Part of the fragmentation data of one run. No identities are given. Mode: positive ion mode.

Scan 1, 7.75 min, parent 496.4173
**50-100%** 479.393
**10-50%** 496.415, 494.353, 481.406, 479.789, 471.572, 442.828, 429.154, 391.379, 380.222, 283.171, 264.265, 245.131, 239.178, 226.946, 221.137, 197.231, 177.112, 150.031, 145.056, 139.148, 133.081

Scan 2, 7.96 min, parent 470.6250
**50-100%** 468.963, 467.347, 463.791, 463.305, 446.943, 435.210, 357.346, 301.839, 278.159, 265.147, 240.115, 210.105, 209.762, 199.125, 179.104, 157.077
**10-50%** 452.921, 451.308, 438.371, 325.190, 267.713, 175.071

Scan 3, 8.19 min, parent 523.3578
**50-100%** 523.360
**0-10%** 521.814, 521.437, 521.343, 511.589, 498.124, 464.207, 453.306, 452.891, 443.457, 439.205, 437.296, 424.346, 403.213, 312.809, 299.834, 263.839, 239.111, 183.099, 169.821, 151.035, 115.056

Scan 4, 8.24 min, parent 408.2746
**50-100%** 408.274
**10-50%** 405.819, 398.741, 393.382, 388.777, 387.209, 384.258, 301.089, 270.976, 151.174, 142.170, 107.879, 97.103
**0-10%** 405.322, 398.972, 397.292, 394.405, 386.238, 377.221, 250.146, 173.996, 165.128

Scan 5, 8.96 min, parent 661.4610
**50-100%** 661.463
**10-50%** 659.498, 607.403
**0-10%** 659.450, 657.958, 655.780, 650.861, 638.731, 629.374, 627.933, 627.426, 597.896, 560.388, 518.301, 495.258, 383.162, 383.125, 327.080, 263.122, 226.946, 145.106, 119.085

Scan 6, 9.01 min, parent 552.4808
**50-100%** 552.484, 550.637, 535.449
**10-50%** 550.607, 549.608, 536.485, 536.448, 522.241, 508.362, 498.929, 454.918, 426.049, 417.250, 411.347, 350.848, 341.350, 335.284, 299.341, 298.350, 284.185, 283.176, 251.283

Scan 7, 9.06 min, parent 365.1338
**50-100%** 365.136
**10-50%** 226.951, 158.966
**0-10%** 363.228, 362.690, 362.235, 358.691, 355.411, 353.878, 332.887, 331.237, 331.190, 309.075, 296.901, 289.333, 246.748, 243.113, 228.966, 226.884, 221.798, 196.070, 180.047

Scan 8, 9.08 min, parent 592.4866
**50-100%** 592.482
**10-50%** 590.900, 590.397, 590.097, 590.029, 589.913, 589.740, 589.392, 589.295, 563.781, 424.826, 408.341, 403.233, 380.281, 341.325, 321.861, 320.872, 305.154, 252.886, 245.992, 240.927, 226.956

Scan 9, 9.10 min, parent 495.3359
**50-100%** 495.338
**10-50%** 493.356, 478.426, 430.922, 362.925, 294.934, 288.929, 226.957, 158.964, 93.068
**0-10%** 492.538, 492.383, 484.847, 479.737, 435.313, 430.344, 381.279, 330.248, 270.311, 226.994, 220.886, 171.115

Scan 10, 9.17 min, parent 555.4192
**50-100%** 555.421
**0-10%** 553.699, 553.427, 553.338, 552.879, 552.614, 552.402, 551.836, 539.497, 520.451, 518.496, 515.518, 466.336, 441.288, 426.332, 373.257, 352.879, 352.793, 351.049, 302.099, 259.153, 179.126

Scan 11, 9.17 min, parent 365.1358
**50-100%** 365.136
**10-50%** 184.894
**0-10%** 363.239, 362.947, 232.124, 227.958, 227.255, 226.948, 158.960, 158.102, 101.999, 99.113, 90.973

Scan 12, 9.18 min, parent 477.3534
**50-100%** 477.347, 475.792, 475.352, 475.158, 474.980, 474.837, 474.343, 434.326, 381.302, 379.288, 366.189, 273.966, 269.308, 228.268, 202.989, 164.880
**10-50%** 475.317, 451.190, 415.877, 331.907, 226.942, 187.027

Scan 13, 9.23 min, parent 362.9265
**50-100%** 227.052, 226.957, 206.898, 158.964
**10-50%** 361.327, 301.885, 296.953, 236.157, 227.958, 227.001, 216.779, 155.054, 153.001

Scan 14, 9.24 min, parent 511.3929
**50-100%** 511.394
**10-50%** 508.259, 482.891, 469.410, 460.748, 441.301, 396.464, 306.899, 242.933, 138.176
**0-10%** 509.588, 509.215, 505.552, 503.491, 479.354, 476.461, 444.879, 351.907, 326.160, 308.889, 226.950, 184.194

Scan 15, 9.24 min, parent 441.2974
**50-100%** 441.303
**10-50%** 439.280, 428.489, 385.222, 312.088, 306.895, 231.188, 226.950, 218.920, 207.210, 193.077
**0-10%** 187.979

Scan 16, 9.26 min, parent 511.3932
**50-100%** 511.394
**10-50%** 509.536, 509.391, 509.317, 508.579, 508.160, 508.003, 464.768, 441.284, 382.842, 303.071, 294.939, 282.284, 255.236, 242.924, 237.145, 226.946, 222.192, 174.950, 158.959
**0-10%** 471.788, 442.870

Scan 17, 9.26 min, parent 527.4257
**50-100%** 527.423
**10-50%** 525.411, 525.334, 524.654, 524.363, 495.666, 415.828, 413.270, 388.836, 304.928, 300.351, 90.979
**0-10%** 525.635, 525.288, 524.394, 508.685, 464.978, 461.355, 402.294, 299.361, 292.279, 135.082

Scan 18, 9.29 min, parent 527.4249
**50-100%** 527.427
**0-10%** 524.590, 519.312, 496.850, 457.354, 441.347, 432.768, 420.174, 413.291, 413.263, 394.884, 365.903, 323.967, 319.163, 271.317, 259.845, 255.065, 206.792, 201.099, 191.863, 184.883, 77.877

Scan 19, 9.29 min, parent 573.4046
**50-100%** 573.412, 317.170
**10-50%** 571.427, 571.377, 570.880, 570.369, 570.322, 569.895, 569.343, 552.651, 540.839, 536.054, 511.698, 397.320, 380.277, 361.258, 263.109, 259.175, 249.158, 226.947, 210.117, 206.895

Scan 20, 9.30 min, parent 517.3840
**50-100%** 517.387
**10-50%** 515.420, 515.393, 515.356, 515.270, 501.390, 495.308, 488.316, 483.827, 447.907, 417.364, 405.327, 381.322, 362.928, 263.125, 245.153, 245.029, 233.115, 226.948, 184.107, 143.138
**0-10%** 154.190

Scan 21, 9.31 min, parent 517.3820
**50-100%** 517.390
**10-50%** 515.817, 515.350, 515.292, 513.415, 512.545, 495.401, 476.435, 425.093, 348.191, 347.293, 311.926, 308.799, 243.943, 242.918, 235.127, 234.118, 233.120, 226.952, 200.950, 189.088, 158.964

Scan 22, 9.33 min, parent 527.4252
**50-100%** 527.428
**10-50%** 525.361, 524.349
**0-10%** 525.604, 524.993, 524.915, 524.858, 524.587, 524.491, 524.411, 524.280, 519.852, 494.852, 484.396, 479.677, 458.333, 436.091, 286.864, 224.948, 207.253, 184.886, 156.903

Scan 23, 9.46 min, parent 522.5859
**50-100%** 520.542, 520.383, 520.070, 519.485, 519.432, 519.394, 519.353, 495.405, 474.838, 388.848, 332.172, 298.344, 296.334, 270.313, 261.098, 249.922, 243.939, 236.135, 226.953, 184.888, 158.969, 147.108

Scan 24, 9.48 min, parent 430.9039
**50-100%** 226.952
**10-50%** 429.306, 429.247, 428.369, 364.075, 362.924, 352.830, 311.287, 295.097, 294.945, 261.095, 228.957, 227.943, 158.969, 97.883
**0-10%** 308.082, 307.220, 302.317, 170.072

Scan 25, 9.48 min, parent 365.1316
**50-100%** 226.951
**10-50%** 363.240, 363.175, 361.864, 356.872, 352.199, 338.411, 338.115, 321.393, 321.061, 309.737, 303.786, 263.726, 237.237, 228.957, 158.963, 132.053
**0-10%** 171.133

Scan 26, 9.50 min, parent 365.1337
**50-100%** 365.138
**10-50%** 226.951, 158.965
**0-10%** 363.282, 357.098, 351.677, 346.148, 344.990, 342.879, 341.947, 331.883, 324.771, 304.293, 303.339, 303.232, 291.946, 252.181, 219.997, 161.193, 96.854, 84.920

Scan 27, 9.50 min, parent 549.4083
**50-100%** 549.411
**10-50%** 546.433, 529.939
**0-10%** 547.441, 547.407, 545.130, 536.516, 530.668, 515.198, 514.697, 482.432, 480.375, 479.133, 474.873, 463.337, 384.321, 383.327, 377.286, 355.299, 348.998, 139.034, 95.103

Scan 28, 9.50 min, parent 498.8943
**50-100%** 362.925, 226.952
**10-50%** 497.370, 497.233, 497.144, 496.363, 479.503, 477.257, 459.345, 457.346, 430.924, 411.271, 407.309, 395.181, 363.938, 345.208, 294.941, 228.957, 227.085, 226.989, 158.962
**0-10%** 432.036

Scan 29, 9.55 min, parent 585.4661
**50-100%** 585.469
**10-50%** 411.353
**0-10%** 583.453, 582.539, 582.465, 557.047, 554.373, 536.533, 521.418, 512.724, 470.108, 463.259, 459.382, 384.874, 371.394, 362.930, 355.178, 331.215, 302.178, 227.198, 157.114, 107.961

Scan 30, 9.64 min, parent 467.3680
**50-100%** 467.367
**10-50%** 465.434, 465.185, 465.147, 425.228, 411.251, 396.991, 324.340, 281.763, 264.965, 175.994
**0-10%** 465.542, 153.092

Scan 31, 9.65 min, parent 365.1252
**50-100%** 226.951
**10-50%** 363.194, 362.849, 362.245, 362.140, 360.956, 338.873, 323.180, 318.229, 301.173, 294.945, 293.325, 284.049, 249.306, 232.206, 227.957, 219.787, 217.914, 203.185, 158.961, 133.160, 101.041

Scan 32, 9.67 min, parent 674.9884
**50-100%** 673.451, 640.483
**10-50%** 672.939, 672.766, 672.502, 672.353, 654.757, 654.083, 649.882, 645.946, 640.977, 637.656, 540.893, 498.917, 405.363, 388.252, 369.197, 284.029, 226.957, 197.976, 181.012, 158.966

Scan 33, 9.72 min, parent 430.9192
**50-100%** 226.950
**10-50%** 429.388, 429.324, 429.197, 429.140, 389.299, 387.170, 366.162, 365.122, 362.924, 295.938, 294.932, 227.946, 227.253, 226.842, 226.164, 225.949, 200.780, 172.989, 161.192, 158.965, 98.013

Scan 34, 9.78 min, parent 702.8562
**50-100%** 498.906, 430.913, 362.927
**10-50%** 700.436, 700.051, 699.998, 699.033, 670.943, 670.459, 669.428, 568.962, 552.884, 456.809, 431.929, 345.270, 295.924, 294.935, 267.117, 226.953, 219.114, 211.235, 159.964

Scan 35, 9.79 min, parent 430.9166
**50-100%** 226.951
**10-50%** 429.323, 363.926, 362.924, 311.290, 301.162, 297.000, 228.947, 227.948, 216.000, 213.009, 167.095, 160.135, 158.965, 156.111, 146.127, 114.966, 90.981
**0-10%** 362.955, 227.147

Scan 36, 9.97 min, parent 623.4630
**50-100%** 623.465
**10-50%** 621.734, 621.312, 620.915, 620.533, 620.451, 614.820, 589.483, 573.487, 567.876, 500.655, 490.844, 464.374, 431.923, 420.884, 372.911, 371.245, 313.277, 279.110, 227.952, 211.093, 149.136

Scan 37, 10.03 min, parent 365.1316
**50-100%** 365.134
**10-50%** 317.292, 310.708, 243.008, 230.876, 226.962, 203.872, 158.956
**0-10%** 147.190

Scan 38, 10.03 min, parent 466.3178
**50-100%** 466.323
**10-50%** 455.827, 455.326, 438.042, 428.884, 422.278, 416.811, 399.299, 385.367, 366.140, 333.956, 332.920, 285.154, 275.084
**0-10%** 464.812, 455.785, 450.387, 379.909, 322.858, 317.246

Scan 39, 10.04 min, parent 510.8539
**50-100%** 509.029, 508.377, 508.008, 507.927, 504.694, 499.343, 465.383, 465.301, 456.316, 418.230, 376.877, 333.668, 303.890, 238.905, 226.941, 106.953
**10-50%** 509.318, 507.717, 501.997, 492.711, 309.078, 169.971

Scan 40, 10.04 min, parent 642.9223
**50-100%** 642.928, 642.915, 640.978, 640.477, 457.533
**10-50%** 641.406, 641.366, 640.436, 640.393, 639.930, 639.406, 599.787, 587.263, 577.383, 576.355, 574.345, 566.905, 492.305, 410.254, 371.173, 365.135, 301.204

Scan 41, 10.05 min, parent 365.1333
**50-100%** 365.138
**10-50%** 363.182, 362.148, 299.272, 281.886, 254.217, 226.944
**0-10%** 362.417, 353.227, 288.947, 272.709, 267.707, 232.072

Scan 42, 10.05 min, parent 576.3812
**50-100%** 574.409, 573.897, 566.383, 565.398, 439.251
**10-50%** 576.379, 573.520, 573.453, 554.397, 553.680, 553.357, 553.310, 552.706, 546.091, 540.357, 523.256, 443.310, 442.883, 362.917, 191.782, 158.966

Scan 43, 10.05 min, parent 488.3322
**50-100%** 485.290, 477.841, 477.347, 437.234, 412.899, 380.778, 362.742, 233.959, 216.922, 208.947
**10-50%** 486.347, 485.430, 451.363, 449.323, 444.988, 424.899, 417.055, 375.869, 375.260, 374.061, 345.796
**0-10%** 184.099

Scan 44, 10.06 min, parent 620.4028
**50-100%** 620.405
**10-50%** 618.438, 617.938, 617.469, 617.077, 609.919, 609.402, 605.474, 485.834, 362.917, 216.946

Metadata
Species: Homo sapiens
MS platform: maXis
Sample: clinical group: healthy; method: electrospray ionization (positive), C18 reverse phase, maXis Impact; material: skin swab; extract: ethanol-water (1:1)
Data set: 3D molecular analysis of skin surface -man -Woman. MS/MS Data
